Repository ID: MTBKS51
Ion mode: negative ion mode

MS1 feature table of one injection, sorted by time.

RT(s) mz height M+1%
500 177.909 4.1e0 -
500 197.808 3.0e1 -
500 102.947 2.5e1 -
500 205.836 7.1e0 -
500 190.866 5.1e0 -
500 135.898 5.1e0 -
501 161.869 1.5e1 -
501 134.986 1.5e1 -
501 114.930 7.4e0 -
501 159.869 1.6e1 -
502 162.980 1.7e1 -
502 112.984 7.1e0 -
502 262.846 6.0e0 -
502 160.840 2.5e1 -
502 173.867 1.3e1 -
502 101.941 6.1e0 -
503 174.871 8.5e0 -
504 127.870 2.5e1 -
504 122.891 8.1e0 -
505 100.926 1.5e1 -
505 170.835 3.5e1 -
505 195.865 4.1e0 -
506 183.012 1.5e1 -
506 223.025 1.0e1 -
506 178.867 8.1e0 -
506 117.927 2.0e1 -
506 168.835 1.9e1 -
506 178.972 7.9e0 -
507 160.843 2.5e1 -
507 123.904 7.6e0 -
507 174.830 1.1e1 -
507 201.803 5.1e0 -
508 137.008 4.8e1 -
508 102.951 2.2e1 -
508 159.869 1.3e1 -
509 100.933 1.7e1 -
509 205.844 6.1e0 -
510 188.847 7.1e0 -
510 197.805 3.3e1 -
510 195.809 2.3e1 -
510 161.862 1.5e1 -
510 164.832 8.1e0 -
511 127.869 2.5e1 -
511 134.891 1.4e1 -
511 103.921 1.3e1 -
511 114.936 1.0e1 -
511 102.947 2.0e1 -
512 287.781 7.1e0 -
512 206.975 1.0e1 -
512 162.982 9.1e0 -
512 101.936 4.2e0 -
513 125.874 3.1e1 -
513 169.892 6.1e0 -
514 160.900 4.5e0 -
514 168.835 2.7e1 -
514 138.875 8.3e0 -
515 172.826 2.4e1 -
516 141.868 1.3e1 -
516 197.813 3.6e1 -
516 159.864 1.4e1 -
516 173.863 9.1e0 -
516 179.846 7.1e0 -
517 206.829 6.8e0 -
517 180.866 1.1e1 -
517 134.985 1.1e1 -
517 157.860 6.4e0 -
517 178.969 6.1e0 -
518 170.831 3.6e1 -
518 112.984 5.1e0 -
519 160.839 3.9e1 -
519 100.930 1.6e1 -
519 199.798 1.3e1 -
519 161.847 9.7e0 -
520 517.102 4.1e0 -
521 162.837 3.3e1 -
521 195.807 3.2e1 -
521 125.872 3.7e1 -
521 162.976 9.0e0 -
521 156.893 5.1e0 -
522 172.831 2.8e1 -
523 143.864 1.0e1 -
523 168.838 2.2e1 -
523 135.898 9.1e0 -
524 128.929 5.1e0 -
524 179.839 8.7e0 -
524 182.856 5.1e0 -
525 141.877 1.0e1 -
525 112.983 6.1e0 -
525 183.012 1.7e1 -
525 199.798 1.7e1 -
525 174.826 1.4e1 -
526 195.812 3.4e1 -
526 218.871 8.3e0 -
527 159.866 1.8e1 -
527 170.831 3.4e1 -
527 128.885 5.1e0 -
527 129.866 5.1e0 -
528 102.947 2.3e1 -
528 208.828 7.1e0 -
528 122.890 4.1e0 -
